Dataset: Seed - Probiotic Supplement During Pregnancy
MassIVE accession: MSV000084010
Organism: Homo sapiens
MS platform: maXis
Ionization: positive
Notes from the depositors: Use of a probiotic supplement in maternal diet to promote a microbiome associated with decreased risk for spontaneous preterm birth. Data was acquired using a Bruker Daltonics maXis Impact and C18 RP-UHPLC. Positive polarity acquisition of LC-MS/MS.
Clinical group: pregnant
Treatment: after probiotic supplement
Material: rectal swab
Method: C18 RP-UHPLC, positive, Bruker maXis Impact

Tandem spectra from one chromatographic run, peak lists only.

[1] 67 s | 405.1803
# DOMINANT (50-100%)
217.0755	245.0705	199.0646	181.0551
# MAJOR (20-50%)
227.0596	263.0814	235.0870
# MINOR (5-20%)
246.0746	200.0663	183.0965

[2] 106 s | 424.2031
# DOMINANT (50-100%)
223.0945	139.0395
# MINOR (5-20%)
123.0447	225.1108	224.0972	147.0443	291.0881	207.0669
# TRACE (0-5%)
165.0546

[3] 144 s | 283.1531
# DOMINANT (50-100%)
249.1602	219.1503	283.1527	177.1391
# MAJOR (20-50%)
267.1713	237.1592	221.1650
# MINOR (5-20%)
191.1545	231.1461	265.1496

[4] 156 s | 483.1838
# DOMINANT (50-100%)
483.1848
# MAJOR (20-50%)
481.1707	251.1255
# MINOR (5-20%)
267.1216	252.1300
# TRACE (0-5%)
303.0894	239.1219	317.0876	185.0793	151.0384

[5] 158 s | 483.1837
# DOMINANT (50-100%)
481.1678	483.1807	251.1261
# MAJOR (20-50%)
303.0870	252.1287	151.0385
# MINOR (5-20%)
241.1405	181.0483	317.0858	265.1067

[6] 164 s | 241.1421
# DOMINANT (50-100%)
241.1420
# MINOR (5-20%)
105.0351	239.1271	123.0460	131.0878	149.0710	151.0841	111.0834	149.0962	225.0423

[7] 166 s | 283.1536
# DOMINANT (50-100%)
177.1394	247.1442
# MAJOR (20-50%)
265.1534
# MINOR (5-20%)
223.1455	281.1370	205.1335	178.1430	248.1487	219.1491	241.0166

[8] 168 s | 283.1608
# DOMINANT (50-100%)
177.1397	247.1450
# MAJOR (20-50%)
265.1524	283.1581	223.1453
# MINOR (5-20%)
281.1361	178.1424	205.1357	219.1498	248.1498

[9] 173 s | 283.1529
# DOMINANT (50-100%)
283.1524
# MAJOR (20-50%)
265.1422
# MINOR (5-20%)
281.1385
# TRACE (0-5%)
266.1430	167.0726	247.1344	123.0895	267.1447	193.1363	165.0885

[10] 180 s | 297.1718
# DOMINANT (50-100%)
297.1704
# MAJOR (20-50%)
279.1732
# MINOR (5-20%)
261.1618	237.1619	191.1548	233.1680	219.1496	125.0594	143.0930	295.1493

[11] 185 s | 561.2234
# DOMINANT (50-100%)
231.0547	213.0434	387.1344	249.0676
# MAJOR (20-50%)
309.1308	337.1063	389.1479
# MINOR (5-20%)
167.0697	289.0584	277.1097

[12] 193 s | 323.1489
# DOMINANT (50-100%)
323.1482	207.1506	321.1328
# MAJOR (20-50%)
307.2018	225.1613
# MINOR (5-20%)
137.0605	305.1387	179.1586	233.0678	167.0810

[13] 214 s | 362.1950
# DOMINANT (50-100%)
362.1981	139.1157
# MAJOR (20-50%)
347.1818	345.1718	233.0748	360.1919	125.0967	157.1265	163.0749	245.0692

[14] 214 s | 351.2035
# DOMINANT (50-100%)
349.1651
# MAJOR (20-50%)
349.2071
# MINOR (5-20%)
333.1328	333.2119	227.0609	333.1794	245.0764	105.0721	231.1228	335.1836

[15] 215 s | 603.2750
# DOMINANT (50-100%)
415.1680
# MAJOR (20-50%)
245.0727	263.0834	227.0619	416.1715
# TRACE (0-5%)
246.0752	228.0649	417.1739

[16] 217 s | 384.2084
# DOMINANT (50-100%)
384.2083
# MINOR (5-20%)
381.1953	365.1996	382.1974
# TRACE (0-5%)
365.2507	195.1028	177.1152	245.0725	382.2487	381.7054

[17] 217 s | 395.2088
# DOMINANT (50-100%)
395.2077
# MAJOR (20-50%)
393.1914
# TRACE (0-5%)
379.2231	161.0959	375.1849	120.0821	151.0436	219.1052	241.1565	91.0557

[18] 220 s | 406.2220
# DOMINANT (50-100%)
406.2209
# TRACE (0-5%)
391.2093	403.7137	251.1261	404.2351	89.0630	189.0444	388.2434	133.0898	251.0896

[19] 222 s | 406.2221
# DOMINANT (50-100%)
406.2244	391.2099	389.1976
# MAJOR (20-50%)
167.0734	149.0571	251.0939	390.2001	107.0865	373.1972	225.1449

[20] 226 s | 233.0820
# DOMINANT (50-100%)
233.0818	105.0355
# MAJOR (20-50%)
160.9933	179.0046	197.0160	198.0177
# MINOR (5-20%)
164.9858	183.0035	180.0095	161.9979

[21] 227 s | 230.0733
# DOMINANT (50-100%)
105.0354	160.9937	179.0039	197.0154
# MAJOR (20-50%)
149.0620	215.0259
# MINOR (5-20%)
147.9855	77.0404	145.0203	165.9955

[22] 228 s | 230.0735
# DOMINANT (50-100%)
105.0359	160.9944	149.0628	179.0048
# MAJOR (20-50%)
197.0142	77.0402
# MINOR (5-20%)
215.0262	184.0066	117.0036	100.9932

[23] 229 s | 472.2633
# DOMINANT (50-100%)
472.2630
# MINOR (5-20%)
233.0817	261.1159	469.2556
# TRACE (0-5%)
265.1464	263.1290	267.1252	469.7535	133.0887	234.0868

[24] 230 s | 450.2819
# DOMINANT (50-100%)
167.0736	251.1652	249.1510	233.0807	289.1076	223.0954	191.0263
# MAJOR (20-50%)
435.2361	251.1331	193.0891

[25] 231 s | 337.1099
# DOMINANT (50-100%)
335.1871
# MINOR (5-20%)
221.0816	337.1108	321.2197	263.0908	131.0042	251.1279	318.2126	317.1780	252.1335

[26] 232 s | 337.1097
# DOMINANT (50-100%)
335.1867
# MAJOR (20-50%)
221.0824	337.1110
# MINOR (5-20%)
235.0943	321.2202	263.0929	237.1626	225.1255	193.1348	179.1202

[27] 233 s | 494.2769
# DOMINANT (50-100%)
494.2771
# MINOR (5-20%)
491.2648	283.1535	265.1430
# TRACE (0-5%)
281.1391	492.2634	233.0788	474.3598	133.0873	293.1382

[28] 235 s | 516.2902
# DOMINANT (50-100%)
516.2907
# TRACE (0-5%)
191.1465	137.0990	513.2842	133.1029	305.1410	333.0670	514.2832	127.0431	513.7878

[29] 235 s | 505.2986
# DOMINANT (50-100%)
173.0510	155.0403	191.0627	307.1472	209.0729	289.1371
# MAJOR (20-50%)
271.1273	133.0872	89.0615	281.1764

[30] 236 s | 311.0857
# DOMINANT (50-100%)
156.0795
# MAJOR (20-50%)
108.0463	156.0138	92.0514
# MINOR (5-20%)
311.0854	154.0637	173.0596	245.1074	218.0261	155.0711

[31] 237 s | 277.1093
# DOMINANT (50-100%)
277.1083
# MINOR (5-20%)
207.0386	189.0237	160.1140	262.1434	275.1830	209.0708	225.0451	95.0862	220.0621

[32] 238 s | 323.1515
# DOMINANT (50-100%)
323.1505
# MAJOR (20-50%)
321.1732
# MINOR (5-20%)
150.0953	136.0786	108.0830
# TRACE (0-5%)
168.1053	189.0268	307.2405	289.2293	304.1917

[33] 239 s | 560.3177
# DOMINANT (50-100%)
560.3176
# TRACE (0-5%)
337.1083	557.3080	558.3123	133.0879	335.1861	349.2029	349.1711	351.1893	277.1096

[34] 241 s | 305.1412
# DOMINANT (50-100%)
305.1412
# TRACE (0-5%)
237.1134	160.9898	149.0988	148.0785	261.1502	277.1017	197.0144	105.0712	303.1595

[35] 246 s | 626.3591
# DOMINANT (50-100%)
623.0414
# MAJOR (20-50%)
626.3584	624.0442
# MINOR (5-20%)
541.0187

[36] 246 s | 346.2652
# DOMINANT (50-100%)
95.0879	107.0864	99.0486	109.1021	113.0992
# MAJOR (20-50%)
249.1521	134.1028	127.0794	125.0968	163.0806

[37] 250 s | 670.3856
# DOMINANT (50-100%)
670.3863
# MINOR (5-20%)
667.3491	133.0894
# TRACE (0-5%)
351.1854	667.3995	89.0626	367.1542	333.1761	668.3753	87.0457

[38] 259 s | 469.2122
# DOMINANT (50-100%)
469.2120
# MAJOR (20-50%)
467.2696
# MINOR (5-20%)
409.2285	251.1283	207.1512	466.2690	451.3277	285.1390	281.1040	152.0748

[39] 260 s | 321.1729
# DOMINANT (50-100%)
321.1711	203.0712
# MINOR (5-20%)
319.1586	195.1031	245.0810	109.0654	303.1592	217.0861	277.1791	151.0802

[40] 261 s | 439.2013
# DOMINANT (50-100%)
439.2015
# MAJOR (20-50%)
437.2541	437.2921	436.2465
# MINOR (5-20%)
436.2855	213.0487	195.0670	231.0566	419.2585	209.0810

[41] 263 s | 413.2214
# DOMINANT (50-100%)
413.2219
# MINOR (5-20%)
211.0964	411.2302	197.0826	206.1580	203.1268	410.3035	411.2747	255.0968	149.0989

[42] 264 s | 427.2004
# DOMINANT (50-100%)
427.1998	425.2218
# MINOR (5-20%)
209.0807

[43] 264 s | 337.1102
# DOMINANT (50-100%)
335.1880
# MINOR (5-20%)
337.1116	255.0959

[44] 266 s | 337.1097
# DOMINANT (50-100%)
335.1869
# MINOR (5-20%)
337.1109	319.2004
# TRACE (0-5%)
319.2427	179.0051	108.0807

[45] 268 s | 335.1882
# DOMINANT (50-100%)
335.1875
# MAJOR (20-50%)
333.1710
# MINOR (5-20%)
235.0982	333.2225	105.0352	317.1791	301.2285	125.0970	141.0925	255.0972

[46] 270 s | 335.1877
# DOMINANT (50-100%)
335.1869
# MAJOR (20-50%)
333.1354	333.1701	333.2030
# MINOR (5-20%)
319.1945	165.1416	105.0334	177.0575	166.0907	318.2484

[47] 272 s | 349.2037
# DOMINANT (50-100%)
349.2047
# MINOR (5-20%)
227.0649	213.0444	347.1872	231.0556	245.0705	160.9943	347.1512	231.1246	195.0341

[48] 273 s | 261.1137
# DOMINANT (50-100%)
261.1130
# MINOR (5-20%)
160.9946	179.0015	197.0159
# TRACE (0-5%)
105.0349	215.0240	198.0173	180.0117	173.0481	246.1885

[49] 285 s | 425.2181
# DOMINANT (50-100%)
425.2204
# MAJOR (20-50%)
423.2395
# MINOR (5-20%)
423.2764	423.2069	422.2647	249.1494	153.0923	119.0877	151.0360	123.0487

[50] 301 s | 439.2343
# DOMINANT (50-100%)
439.2334	437.3036
# MAJOR (20-50%)
123.0567	141.0673
# MINOR (5-20%)
437.2544	419.2964	436.2791	135.1190	163.1135	127.1113

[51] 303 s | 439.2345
# DOMINANT (50-100%)
437.3015	123.0562	141.0670
# MAJOR (20-50%)
436.2765
# MINOR (5-20%)
437.2507	439.2370	419.2905	281.1738	437.2167	83.0864

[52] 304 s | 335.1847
# DOMINANT (50-100%)
335.1825
# MAJOR (20-50%)
333.2105
# MINOR (5-20%)
165.0547	193.1228	318.2457	319.2792	137.0607	333.2617	181.1268	333.1703

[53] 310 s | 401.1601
# DOMINANT (50-100%)
401.1589
# TRACE (0-5%)
399.2208	233.0815	399.2701	135.0861	111.0848	165.0908	93.0718	107.0867	149.0612

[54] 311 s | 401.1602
# DOMINANT (50-100%)
401.1611
# MINOR (5-20%)
137.0593	399.2683	125.0975	399.2243	115.9626	163.0820	105.0704	147.1181	335.1875

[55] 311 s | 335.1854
# DOMINANT (50-100%)
335.1848
# MAJOR (20-50%)
333.2058
# MINOR (5-20%)
333.1672	319.2800	139.0500	263.1646	145.1011	105.0722
# TRACE (0-5%)
107.0884	167.1321

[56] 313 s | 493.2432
# DOMINANT (50-100%)
493.2440
# MAJOR (20-50%)
491.2647	249.1138	490.3443
# MINOR (5-20%)
305.1355	491.3427	227.1320	250.1161	335.1809	125.0976

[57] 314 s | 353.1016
# DOMINANT (50-100%)
353.1009
# MAJOR (20-50%)
351.2181
# MINOR (5-20%)
227.0625	218.0809	111.0455	351.3058	97.1030	190.0860	351.2711	187.0927

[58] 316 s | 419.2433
# DOMINANT (50-100%)
419.2412
# MINOR (5-20%)
417.2277	417.2558	417.1859
# TRACE (0-5%)
235.1068	319.1550	123.0428	401.2275	135.0840	117.0719

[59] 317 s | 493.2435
# DOMINANT (50-100%)
493.2433
# MINOR (5-20%)
491.2909	491.2683	491.3456
# TRACE (0-5%)
249.1125	267.1247	125.0987	473.2878	165.0922	367.1299

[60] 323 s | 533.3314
# DOMINANT (50-100%)
531.2919	531.3557	171.1026	227.1286
# MAJOR (20-50%)
387.2359	393.2225	374.2909	373.2229	125.0965	163.0757

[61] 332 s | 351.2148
# DOMINANT (50-100%)
351.2160
# MAJOR (20-50%)
291.1965
# MINOR (5-20%)
349.2021	349.2902	119.0853	163.1154	292.1979	180.1366
# TRACE (0-5%)
182.1559	95.0852

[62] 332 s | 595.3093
# DOMINANT (50-100%)
595.3079
# MAJOR (20-50%)
592.4120	593.3282
# MINOR (5-20%)
209.0798	407.2021	409.2205	593.4167	593.3736	279.1593	337.1069

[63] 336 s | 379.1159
# DOMINANT (50-100%)
379.1152
# MINOR (5-20%)
377.1949	377.2304	159.1181
# TRACE (0-5%)
163.0746	109.0633	149.0935	105.0344	93.0700	263.1236

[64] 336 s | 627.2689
# DOMINANT (50-100%)
627.2680	439.1638	624.0325	227.1303
# MAJOR (20-50%)
453.1782	457.1736	625.3305	625.0377	213.1148	440.1629

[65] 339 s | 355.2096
# DOMINANT (50-100%)
355.2094
# MINOR (5-20%)
191.0678	149.0595	147.0382	105.0334	262.2185	93.0709	353.2265	353.1937
# TRACE (0-5%)
194.1570

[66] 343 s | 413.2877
# DOMINANT (50-100%)
413.2863
# MAJOR (20-50%)
119.0856
# MINOR (5-20%)
411.2697	105.0325	107.0850	99.0441	157.1003	411.2334	353.2000
# TRACE (0-5%)
178.1264

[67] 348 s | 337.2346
# DOMINANT (50-100%)
335.2178	337.2327
# MINOR (5-20%)
291.2827	209.0476	291.2463	321.2893	155.0815	109.1022	149.0956	123.0801

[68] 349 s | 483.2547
# DOMINANT (50-100%)
483.2539
# MAJOR (20-50%)
481.2987
# MINOR (5-20%)
225.1102	147.0798	277.1031	133.1009	165.0943	109.1005	135.1158	151.1132

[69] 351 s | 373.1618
# DOMINANT (50-100%)
268.2629
# MAJOR (20-50%)
373.1610	269.2674
# MINOR (5-20%)
371.2799	239.0643	85.0291	371.1996
# TRACE (0-5%)
270.2711	109.1005	179.0707

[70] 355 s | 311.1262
# DOMINANT (50-100%)
268.2629
# MAJOR (20-50%)
142.9380
# MINOR (5-20%)
269.2653	311.1240	105.0313	149.0597	155.1059	266.2884	95.0846	125.0560

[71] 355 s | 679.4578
# DOMINANT (50-100%)
679.4581
# MINOR (5-20%)
677.4405	365.2276
# TRACE (0-5%)
365.1355	677.3416	335.2189	367.2084	365.1906	184.0729	337.2313

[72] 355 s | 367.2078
# DOMINANT (50-100%)
365.2292
# MAJOR (20-50%)
249.1454	365.1338	323.2717	367.2109
# MINOR (5-20%)
268.2595	365.1960	211.0937	365.3215	311.1259

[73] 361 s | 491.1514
# DOMINANT (50-100%)
334.0948	149.0595	105.0335	475.1046
# MAJOR (20-50%)
371.0794
# MINOR (5-20%)
476.1084	160.9909	179.0014	267.0536	335.0975

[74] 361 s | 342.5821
# DOMINANT (50-100%)
105.0335	149.0591
# MINOR (5-20%)
265.0139	220.9876	194.9733	106.0370	212.9843	238.9993	283.0233	150.0635

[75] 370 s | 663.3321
# DOMINANT (50-100%)
337.1031
# MINOR (5-20%)
337.2343	339.2482	233.0780	338.1064	663.3326	353.0973

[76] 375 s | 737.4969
# DOMINANT (50-100%)
737.4979
# MINOR (5-20%)
735.4199	735.4700
# TRACE (0-5%)
423.2204	734.4235	337.1047	734.3150	227.1277	421.2503	734.4788

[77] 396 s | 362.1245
# DOMINANT (50-100%)
163.0747	105.0324
# MAJOR (20-50%)
305.1351
# MINOR (5-20%)
106.0365	164.0724	271.1228	147.1192

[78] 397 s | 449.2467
# DOMINANT (50-100%)
419.1735	449.2471	383.1534	437.1849	401.1642
# MAJOR (20-50%)
365.1419	420.1765
# MINOR (5-20%)
402.1691	438.1873	421.1665

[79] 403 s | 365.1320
# DOMINANT (50-100%)
365.1315
# MINOR (5-20%)
105.0330	243.0956
# TRACE (0-5%)
163.0739	160.9906	179.0003	197.0100	106.0360	164.0761	215.0183

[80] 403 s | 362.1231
# DOMINANT (50-100%)
105.0327	163.0740
# MAJOR (20-50%)
160.9899
# MINOR (5-20%)
178.9999	197.0104	243.0966	106.0360	215.0216	164.0776

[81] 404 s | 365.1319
# DOMINANT (50-100%)
365.1314
# MINOR (5-20%)
105.0328	243.0970
# TRACE (0-5%)
163.0737	160.9890	178.9999	106.0358	244.1003	197.0113	215.0209

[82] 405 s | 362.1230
# DOMINANT (50-100%)
105.0326	163.0739
# MINOR (5-20%)
160.9901	179.0004	243.0964	197.0105	215.0204	106.0364	164.0758

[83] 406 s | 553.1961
# DOMINANT (50-100%)
553.1974
# MAJOR (20-50%)
333.0909
# MINOR (5-20%)
431.1618	551.3126
# TRACE (0-5%)
432.1653	334.0925	233.0758	551.6445	133.0859	163.0747

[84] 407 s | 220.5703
# DOMINANT (50-100%)
105.0323
# MAJOR (20-50%)
179.0004	160.9890	197.0098
# MINOR (5-20%)
215.0196	106.0364	77.0388	95.0481	147.9813	194.9735

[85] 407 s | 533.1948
# DOMINANT (50-100%)
163.0742	503.1319	105.0328	362.1236
# MAJOR (20-50%)
399.1077	381.0972	504.1357	301.1062	521.1420
# MINOR (5-20%)
160.9899

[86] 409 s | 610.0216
# DOMINANT (50-100%)
610.0200
# MINOR (5-20%)
608.0134	608.3475
# TRACE (0-5%)
133.0855	607.4265	606.4254	89.0596	177.1126	121.0654	451.2289

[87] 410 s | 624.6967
# DOMINANT (50-100%)
622.0256
# MAJOR (20-50%)
624.6942
# MINOR (5-20%)
623.0278	540.0031
# TRACE (0-5%)
477.9875	365.1341	558.0149

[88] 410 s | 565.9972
# DOMINANT (50-100%)
565.9938
# MINOR (5-20%)
563.9882	564.3227	133.0853
# TRACE (0-5%)
89.0595	563.4917	121.0658	177.1122	407.2028	563.4009

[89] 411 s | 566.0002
# DOMINANT (50-100%)
565.9982
# MINOR (5-20%)
563.9924	564.3279
# TRACE (0-5%)
133.0872	563.4055	563.4963	89.0603	562.4932	177.1136	451.2341

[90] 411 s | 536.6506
# DOMINANT (50-100%)
536.6471
# MAJOR (20-50%)
534.6417
# MINOR (5-20%)
534.3390	534.9756	534.8414	133.0874	89.0601
# TRACE (0-5%)
121.0663	451.2329	177.1129

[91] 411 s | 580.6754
# DOMINANT (50-100%)
580.6733
# MINOR (5-20%)
578.3649	578.6679	578.8679	579.0002	133.0876
# TRACE (0-5%)
89.0601	391.2134	121.0658	451.2332

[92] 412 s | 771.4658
# DOMINANT (50-100%)
771.4634
# TRACE (0-5%)
133.0871	177.1135	768.9580	768.4532	89.0605	247.2073	291.2336	769.4648	121.0657

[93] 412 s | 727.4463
# DOMINANT (50-100%)
727.4431
# TRACE (0-5%)
133.0878	247.2102	89.0614	177.1147	724.4335	291.2364	724.9361	124.0831	121.0665

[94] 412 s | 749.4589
# DOMINANT (50-100%)
749.4566
# TRACE (0-5%)
133.0877	746.4476	247.2092	177.1143	291.2352	89.0615	746.9539	747.4503	121.0678

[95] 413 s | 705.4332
# DOMINANT (50-100%)
705.4301
# TRACE (0-5%)
133.0881	702.4211	89.0616	247.2091	365.1409	291.2353	177.1151	702.9243	121.0667

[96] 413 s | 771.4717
# DOMINANT (50-100%)
771.4700
# TRACE (0-5%)
133.0876	768.4615	177.1146	89.0611	247.2083	705.4321	768.9613	727.4411	291.2355

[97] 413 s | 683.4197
# DOMINANT (50-100%)
683.4167
# TRACE (0-5%)
133.0880	89.0614	247.2092	680.4058	177.1152	291.2356	680.9086	121.0668	124.0826

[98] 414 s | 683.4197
# DOMINANT (50-100%)
683.4185
# TRACE (0-5%)
133.0882	680.4083	89.0616	247.2104	680.9108	177.1154	291.2362	121.0674	640.3629

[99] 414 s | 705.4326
# DOMINANT (50-100%)
705.4318
# TRACE (0-5%)
702.4229	133.0886	365.1425	702.9252	89.0616	177.1157	247.2087	291.2362	703.4265

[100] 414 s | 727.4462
# DOMINANT (50-100%)
727.4449
# TRACE (0-5%)
133.0885	89.0616	724.4345	724.9354	247.2094	291.2376	661.4022	177.1152	725.4421

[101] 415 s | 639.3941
# DOMINANT (50-100%)
639.3912
# TRACE (0-5%)
133.0882	636.3834	636.8848	89.0613	247.2106	121.0669	637.3804	177.1157	291.2366

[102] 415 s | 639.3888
# DOMINANT (50-100%)
639.3876
# TRACE (0-5%)
636.3789	133.0876	636.8818	89.0613	247.2082	121.0665	637.3770	177.1146	291.2362

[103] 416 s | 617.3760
# DOMINANT (50-100%)
617.3741
# TRACE (0-5%)
614.3646	540.0114	133.0872	614.8682	247.2085	89.0611	615.3694	558.0199	291.2354

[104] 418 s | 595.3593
# DOMINANT (50-100%)
595.3583
# TRACE (0-5%)
319.2268	133.0865	592.3513	592.8508	89.0614	593.3517	177.1158	301.1419	121.0657

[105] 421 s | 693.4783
# DOMINANT (50-100%)
693.4783
# TRACE (0-5%)
690.4108	691.4177

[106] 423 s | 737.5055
# DOMINANT (50-100%)
737.5057
# MAJOR (20-50%)
734.4454	734.9464
# MINOR (5-20%)
735.4506	442.2330
# TRACE (0-5%)
735.9517	379.1527	443.2359

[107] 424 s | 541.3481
# DOMINANT (50-100%)
541.3480
# TRACE (0-5%)
133.0871	538.3382	89.0612	539.3499	538.8407	177.1134

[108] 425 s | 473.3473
# DOMINANT (50-100%)
473.3475
# TRACE (0-5%)
472.3003	472.8019

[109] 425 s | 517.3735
# DOMINANT (50-100%)
517.3736
# TRACE (0-5%)
89.0605

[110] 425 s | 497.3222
# DOMINANT (50-100%)
497.3214
# TRACE (0-5%)
494.3120	133.0871	494.8138	495.3180	177.1135	89.0605	477.2994	433.1942	415.1843

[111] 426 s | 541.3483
# DOMINANT (50-100%)
541.3479
# TRACE (0-5%)
538.3416	133.0871	89.0603	538.8406	539.3497

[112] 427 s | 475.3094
# DOMINANT (50-100%)
473.3476
# MAJOR (20-50%)
475.3080

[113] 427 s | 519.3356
# DOMINANT (50-100%)
519.3348	517.3738

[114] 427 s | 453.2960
# DOMINANT (50-100%)
453.2947
# MINOR (5-20%)
450.2853	450.7892
# TRACE (0-5%)
89.0613	133.0877	451.2931	177.1143	233.0700	102.0672	428.2708

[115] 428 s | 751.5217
# DOMINANT (50-100%)
751.5215
# TRACE (0-5%)
749.5044

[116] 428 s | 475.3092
# DOMINANT (50-100%)
475.3082	473.3472
# MINOR (5-20%)
472.2977
# TRACE (0-5%)
472.8006

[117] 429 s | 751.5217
# DOMINANT (50-100%)
751.5215

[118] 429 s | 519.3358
# DOMINANT (50-100%)
519.3349
# MINOR (5-20%)
517.3734
# TRACE (0-5%)
516.3276	516.8269	133.0872	89.0614	177.1145
